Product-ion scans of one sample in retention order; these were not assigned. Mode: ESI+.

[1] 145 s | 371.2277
133.082 305
164.972 291
177.050 370
177.109 393
181.126 176
185.157 106
187.084 254
220.029 254
221.093 282
261.084 106
283.144 55
286.731 97
371.223 999

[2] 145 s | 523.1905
147.116 63
175.039 48
189.125 93
193.155 66
211.151 73
223.103 99
228.915 85
250.057 51
255.095 80
264.992 70
283.116 55
284.155 119
304.172 61
327.067 43
335.160 103
336.950 73
337.001 99
337.101 999
337.168 41
338.061 65
338.104 285
339.190 60
347.042 70
350.067 53
359.112 73
378.906 96
385.234 78
395.899 83
521.161 65

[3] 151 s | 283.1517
99.052 999
112.083 679
125.075 358
135.105 883
137.124 602
149.084 640
163.108 666
171.148 960
191.076 538
205.122 563
210.156 755
219.131 627
223.222 512
229.121 423
247.121 500
265.119 602
265.155 627
266.137 141
268.152 538
281.098 781
281.131 679

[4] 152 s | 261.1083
159.087 105
179.103 132
206.105 75
225.094 170
227.103 272
243.111 209
261.106 999

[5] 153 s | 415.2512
89.042 47
89.054 56
117.032 63
133.083 299
133.116 39
133.148 18
134.063 75
150.027 76
177.113 208
183.110 64
195.110 72
195.128 78
221.138 114
222.135 61
264.152 43
283.128 43
283.187 72
284.116 44
309.204 124
371.017 40
371.102 48
371.156 59
371.205 58
395.202 46
396.456 40
399.232 61
410.850 33
415.248 999

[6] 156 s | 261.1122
219.063 147
243.091 69
243.123 222
261.110 999

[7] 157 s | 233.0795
165.132 73
196.998 60
231.001 17
233.082 999

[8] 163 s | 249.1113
107.080 56
129.073 37
141.066 45
149.089 47
159.065 20
161.057 70
167.092 51
167.112 35
169.076 49
170.068 38
174.203 20
175.078 29
177.084 53
187.075 48
190.057 28
190.097 34
191.072 42
195.103 29
203.131 41
205.066 15
213.095 25
219.046 14
221.117 28
223.068 45
233.071 20
249.109 999

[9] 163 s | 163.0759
98.106 103
105.035 322
136.982 118
163.073 999

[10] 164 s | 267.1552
180.114 184
181.094 191
188.078 220
191.106 115
220.096 184
221.139 145
249.089 263
249.114 516
251.129 164
267.154 999

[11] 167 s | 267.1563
99.045 154
121.048 171
123.071 114
165.083 106
167.108 108
171.115 103
187.133 84
189.153 187
199.078 135
203.072 138
205.154 154
209.074 133
249.083 125
249.115 336
249.154 119
250.144 57
251.107 173
252.117 114
265.109 160
265.149 97
267.152 999

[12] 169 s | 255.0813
97.069 143
149.004 100
149.028 91
155.112 84
163.084 30
192.973 96
193.051 999
210.146 66
219.143 96
235.146 116
236.140 134
237.147 127
238.092 100
238.150 132
239.091 166
239.142 109
253.209 84

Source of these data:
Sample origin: Homo sapiens
Acquired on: maXis
Study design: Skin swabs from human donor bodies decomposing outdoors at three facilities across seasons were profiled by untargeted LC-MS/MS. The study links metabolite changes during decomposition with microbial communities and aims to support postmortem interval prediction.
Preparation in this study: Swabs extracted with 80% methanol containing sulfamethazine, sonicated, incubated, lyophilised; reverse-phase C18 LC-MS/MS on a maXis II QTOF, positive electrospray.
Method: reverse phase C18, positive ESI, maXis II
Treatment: decomposition of donor body outdoors
Material: skin swab
Clinical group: deceased
Extract: 80% methanol
Data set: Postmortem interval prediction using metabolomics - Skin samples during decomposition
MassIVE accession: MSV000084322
